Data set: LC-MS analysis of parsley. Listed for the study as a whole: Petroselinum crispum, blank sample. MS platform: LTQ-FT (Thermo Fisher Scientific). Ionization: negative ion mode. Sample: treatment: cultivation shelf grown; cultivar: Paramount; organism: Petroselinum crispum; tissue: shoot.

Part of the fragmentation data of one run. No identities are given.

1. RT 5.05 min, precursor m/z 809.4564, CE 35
strong (above 20% of base peak):
718.8025; 762.8858; 765.5257
weak (below 20%):
531.4451; 663.8907; 673.2607; 721.4793; 764.1068; 775.3848

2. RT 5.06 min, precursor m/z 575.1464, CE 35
strong (above 20% of base peak):
485.0532; 500.8204; 528.7905; 529.7896; 530.9885; 542.7817
weak (below 20%):
427.0062; 429.2985; 431.0979; 485.7872; 501.6797; 502.7763; 512.7106; 531.9405; 533.5762; 552.1153; 556.9089; 557.8868

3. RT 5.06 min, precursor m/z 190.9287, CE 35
strong (above 20% of base peak):
146.8715

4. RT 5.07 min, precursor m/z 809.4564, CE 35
strong (above 20% of base peak):
538.7028; 741.7527; 742.4752; 764.2246; 765.6628; 792.0886
weak (below 20%):
664.7524

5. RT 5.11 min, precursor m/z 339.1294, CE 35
strong (above 20% of base peak):
207.0928; 294.8815
weak (below 20%):
183.0919; 190.8773; 293.0983; 320.9817

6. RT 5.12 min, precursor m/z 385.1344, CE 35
strong (above 20% of base peak):
339.1742

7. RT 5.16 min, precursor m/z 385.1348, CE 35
strong (above 20% of base peak):
339.1706

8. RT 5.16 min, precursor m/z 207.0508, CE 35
strong (above 20% of base peak):
160.9642; 162.9178

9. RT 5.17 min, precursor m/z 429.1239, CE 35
strong (above 20% of base peak):
383.0117
weak (below 20%):
411.0929

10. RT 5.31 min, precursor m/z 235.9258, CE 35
strong (above 20% of base peak):
145.9326
weak (below 20%):
191.7199

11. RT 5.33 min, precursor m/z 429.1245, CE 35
strong (above 20% of base peak):
383.1221
weak (below 20%):
384.9917; 385.8584; 410.8969

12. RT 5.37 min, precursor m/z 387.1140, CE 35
strong (above 20% of base peak):
341.0815

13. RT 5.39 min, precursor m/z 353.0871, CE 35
strong (above 20% of base peak):
262.8747; 307.0485
weak (below 20%):
190.8620; 218.8750; 221.1231; 264.8639; 308.8989

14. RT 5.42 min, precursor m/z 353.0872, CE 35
strong (above 20% of base peak):
262.8479; 307.0812
weak (below 20%):
190.9423; 218.9565; 221.0287; 265.0209; 308.8817

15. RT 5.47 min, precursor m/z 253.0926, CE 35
strong (above 20% of base peak):
207.0264; 208.9507
weak (below 20%):
88.8678; 162.8591

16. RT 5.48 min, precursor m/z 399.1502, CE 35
strong (above 20% of base peak):
353.2336
weak (below 20%):
342.8985

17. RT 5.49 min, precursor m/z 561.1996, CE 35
strong (above 20% of base peak):
415.0743; 426.9023; 470.7088; 515.7982; 516.7194; 517.9052
weak (below 20%):
471.7067; 486.6829; 490.9385; 542.8105; 543.8639; 552.2441

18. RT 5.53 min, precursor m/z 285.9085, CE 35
strong (above 20% of base peak):
240.0025
weak (below 20%):
249.8499

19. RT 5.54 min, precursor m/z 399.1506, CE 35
strong (above 20% of base peak):
353.1823
weak (below 20%):
324.9073; 343.0212; 354.8939; 376.0951; 380.9153

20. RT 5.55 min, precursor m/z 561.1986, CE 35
strong (above 20% of base peak):
414.9606; 415.9590; 482.2215; 514.9542; 533.0297
weak (below 20%):
205.0259; 496.6806; 531.7631; 542.8709; 543.8127; 545.7115

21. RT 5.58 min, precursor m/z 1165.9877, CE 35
strong (above 20% of base peak):
1005.9600; 1064.4736

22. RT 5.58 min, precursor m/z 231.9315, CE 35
strong (above 20% of base peak):
187.9296
weak (below 20%):
186.0391

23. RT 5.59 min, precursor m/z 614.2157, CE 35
strong (above 20% of base peak):
254.1039; 467.9760; 523.7952; 525.7933; 545.9127; 561.1165; 569.6146; 595.8452
weak (below 20%):
359.0399; 539.8523; 567.8121; 588.7578; 611.8738

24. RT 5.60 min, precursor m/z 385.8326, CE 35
strong (above 20% of base peak):
339.2006; 339.9010
weak (below 20%):
341.6581

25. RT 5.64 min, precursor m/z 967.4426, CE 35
strong (above 20% of base peak):
807.0530; 878.9853; 913.9793
weak (below 20%):
904.3307

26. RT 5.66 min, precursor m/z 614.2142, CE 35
strong (above 20% of base peak):
467.3909; 468.0201; 524.1513; 526.0313; 567.8820; 568.8032; 572.7730
weak (below 20%):
217.9199

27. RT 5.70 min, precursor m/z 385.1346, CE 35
strong (above 20% of base peak):
339.1163

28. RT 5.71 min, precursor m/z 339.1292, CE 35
strong (above 20% of base peak):
207.1030; 293.2724; 294.8154; 320.8888
weak (below 20%):
101.0366; 160.9625; 183.0805; 243.9984; 248.8517; 265.0588; 282.2967

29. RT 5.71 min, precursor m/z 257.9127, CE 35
strong (above 20% of base peak):
212.0012; 213.8550; 239.9159
weak (below 20%):
147.1201; 167.8765; 210.9978; 213.0238; 229.1710; 229.9356; 238.7639

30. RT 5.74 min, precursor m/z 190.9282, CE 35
strong (above 20% of base peak):
146.8853

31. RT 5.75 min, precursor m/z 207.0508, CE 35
strong (above 20% of base peak):
160.9546; 163.0186

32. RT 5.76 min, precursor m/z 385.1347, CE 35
strong (above 20% of base peak):
339.1845
weak (below 20%):
366.8325

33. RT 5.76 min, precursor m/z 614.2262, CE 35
strong (above 20% of base peak):
198.2058; 468.1154; 481.8588; 523.8916; 525.7075
weak (below 20%):
468.8684; 539.6770; 540.7705; 541.8268; 545.6973; 568.9193; 570.9029; 586.6596

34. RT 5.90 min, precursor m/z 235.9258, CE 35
strong (above 20% of base peak):
145.9124
weak (below 20%):
191.9266

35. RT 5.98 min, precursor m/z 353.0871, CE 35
strong (above 20% of base peak):
262.9129; 307.0267
weak (below 20%):
190.9397; 264.8457; 308.8790

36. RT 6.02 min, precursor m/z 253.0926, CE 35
strong (above 20% of base peak):
207.0191
weak (below 20%):
118.9465; 162.8864; 208.8663; 235.0050

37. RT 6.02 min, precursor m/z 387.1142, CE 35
strong (above 20% of base peak):
341.0873
weak (below 20%):
368.9227

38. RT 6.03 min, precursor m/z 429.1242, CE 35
strong (above 20% of base peak):
383.0857
weak (below 20%):
385.1465; 406.8084

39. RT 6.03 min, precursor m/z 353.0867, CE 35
strong (above 20% of base peak):
262.8991; 307.0750
weak (below 20%):
190.9247; 218.8700; 221.0844; 264.7949; 308.9065

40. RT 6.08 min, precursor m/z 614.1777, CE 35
strong (above 20% of base peak):
376.2887; 487.7374; 523.9511; 525.6468; 567.7715; 570.8870; 586.1079; 590.3367; 597.7022
weak (below 20%):
380.7378; 482.1137; 568.9009

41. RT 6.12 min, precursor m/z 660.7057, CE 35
strong (above 20% of base peak):
218.9490; 262.8242; 352.9659; 499.9320; 542.6961; 563.4146; 570.4745; 614.4792; 638.1693; 642.5880
weak (below 20%):
280.9228; 637.0761; 652.3390

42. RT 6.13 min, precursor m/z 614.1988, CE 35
strong (above 20% of base peak):
444.0867; 485.8298; 508.7917; 522.1655; 523.7408; 525.7563; 552.1350; 567.8602; 570.3412; 590.9307; 596.6635
weak (below 20%):
305.9756; 467.7575; 468.3599; 524.7655; 568.8817

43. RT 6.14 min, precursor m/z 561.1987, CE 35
strong (above 20% of base peak):
308.2919; 416.2430; 476.7818; 498.7248; 514.5070; 515.2999; 533.1128; 542.7960
weak (below 20%):
252.8226; 417.1478; 470.7723; 486.6945; 488.1149; 515.9547

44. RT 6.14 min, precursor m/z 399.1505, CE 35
strong (above 20% of base peak):
353.1759; 354.7780
weak (below 20%):
293.9544; 325.0042

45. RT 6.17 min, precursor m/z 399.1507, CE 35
strong (above 20% of base peak):
353.1153
weak (below 20%):
191.0455; 324.9673; 355.0677; 355.8106; 357.2820; 380.9010

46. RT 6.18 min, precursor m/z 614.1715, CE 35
strong (above 20% of base peak):
450.7134; 507.9725; 523.7649; 525.7197; 551.5503; 567.9396; 569.7330
weak (below 20%):
468.0654; 480.0358; 556.7317

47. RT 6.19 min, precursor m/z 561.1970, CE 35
strong (above 20% of base peak):
415.0281; 514.3948; 537.4601; 542.2135; 542.8408
weak (below 20%):
305.0301; 347.0424; 355.1867; 392.9302; 456.8301; 489.3560; 515.5736; 543.8160

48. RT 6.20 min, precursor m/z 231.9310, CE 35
strong (above 20% of base peak):
187.9946

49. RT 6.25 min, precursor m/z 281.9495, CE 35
strong (above 20% of base peak):
235.9444
weak (below 20%):
237.9563; 239.1193; 268.1436

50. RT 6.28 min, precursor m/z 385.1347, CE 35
strong (above 20% of base peak):
339.2307
weak (below 20%):
367.1984

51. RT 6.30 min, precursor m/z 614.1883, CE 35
strong (above 20% of base peak):
497.8281; 523.8988; 526.8406; 569.7836; 582.1627; 583.7785; 590.8033; 595.7618
weak (below 20%):
306.0411; 480.9496; 567.7441

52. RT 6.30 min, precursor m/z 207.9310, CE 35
strong (above 20% of base peak):
145.8869
weak (below 20%):
161.0325; 162.0070

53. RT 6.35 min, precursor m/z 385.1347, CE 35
strong (above 20% of base peak):
339.1678

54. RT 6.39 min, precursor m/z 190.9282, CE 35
strong (above 20% of base peak):
146.9064

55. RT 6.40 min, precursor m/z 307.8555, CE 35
strong (above 20% of base peak):
263.7936

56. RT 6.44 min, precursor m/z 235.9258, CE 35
strong (above 20% of base peak):
145.9290

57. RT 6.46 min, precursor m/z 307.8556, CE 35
strong (above 20% of base peak):
263.8098
weak (below 20%):
261.1016

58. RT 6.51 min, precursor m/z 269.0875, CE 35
strong (above 20% of base peak):
223.0989; 225.0450
weak (below 20%):
200.9405; 250.8777

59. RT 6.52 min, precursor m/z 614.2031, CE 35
strong (above 20% of base peak):
307.8319; 467.7668; 476.0005; 507.1669; 523.7645; 525.7907; 567.8906; 590.9305
weak (below 20%):
308.8831; 540.8482; 545.9694; 568.7794; 586.7999

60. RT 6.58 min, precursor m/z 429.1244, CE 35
strong (above 20% of base peak):
383.0160
weak (below 20%):
384.9912; 410.8503

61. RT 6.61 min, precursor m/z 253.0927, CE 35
strong (above 20% of base peak):
207.0550
weak (below 20%):
208.9388

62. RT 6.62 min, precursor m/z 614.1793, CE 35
strong (above 20% of base peak):
366.0945; 467.8367; 522.7790; 523.8549; 526.0380; 526.8052; 567.8848; 577.7454; 585.9149; 586.7186; 591.2790
weak (below 20%):
468.9596; 540.8240; 568.8946; 570.6601

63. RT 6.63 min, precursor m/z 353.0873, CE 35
strong (above 20% of base peak):
262.8615; 307.1261
weak (below 20%):
191.0797; 218.8722; 308.9005

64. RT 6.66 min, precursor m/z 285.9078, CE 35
strong (above 20% of base peak):
239.8773
weak (below 20%):
242.0602

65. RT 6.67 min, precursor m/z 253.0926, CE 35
strong (above 20% of base peak):
207.0596
weak (below 20%):
209.0058; 234.7963

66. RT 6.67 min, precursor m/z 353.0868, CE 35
strong (above 20% of base peak):
262.8775; 307.0286
weak (below 20%):
190.8447; 218.7512; 221.1485; 264.9091; 309.0324

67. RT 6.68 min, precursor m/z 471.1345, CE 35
strong (above 20% of base peak):
424.9382
weak (below 20%):
324.8333; 335.8820; 383.2052; 429.0417; 432.9427; 435.0564; 452.7727; 453.7693; 462.4455

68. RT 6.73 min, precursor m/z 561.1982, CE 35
strong (above 20% of base peak):
414.6747; 514.7480; 517.1513
weak (below 20%):
386.1870; 466.0734; 470.8813; 486.9570; 492.8686; 501.8748; 515.7106; 517.8297; 542.9297; 545.7355

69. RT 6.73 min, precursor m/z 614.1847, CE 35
strong (above 20% of base peak):
468.0438; 523.7444; 525.8978; 568.1419; 568.7521; 569.8621; 595.9728; 596.7505; 606.6282
weak (below 20%):
524.7037; 539.5995; 567.2332

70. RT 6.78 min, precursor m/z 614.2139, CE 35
strong (above 20% of base peak):
469.1432; 525.8875; 567.5018; 568.7316; 605.7906
weak (below 20%):
570.7143

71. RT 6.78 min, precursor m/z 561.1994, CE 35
strong (above 20% of base peak):
415.1042; 449.0605; 471.6840; 489.0567; 489.8207; 498.6764; 514.8705; 515.7696; 517.8015; 538.8484; 542.8372

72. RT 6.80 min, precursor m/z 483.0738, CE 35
strong (above 20% of base peak):
255.2620; 336.9070; 393.0027; 414.7651; 436.9240; 465.3024
weak (below 20%):
190.7842; 285.0326; 325.1988; 349.3623; 396.1108; 421.9434; 438.1715

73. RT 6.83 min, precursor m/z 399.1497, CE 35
strong (above 20% of base peak):
353.2686; 354.8841
weak (below 20%):
314.9632; 325.3314; 336.8143; 342.9246; 350.8640; 357.2841; 375.3050; 381.7168

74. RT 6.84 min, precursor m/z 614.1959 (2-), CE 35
strong (above 20% of base peak):
306.1199; 467.7803; 567.8351
weak (below 20%):
470.1442; 523.8542; 525.4993; 527.6573; 561.2575; 570.1675; 586.0110; 599.6716
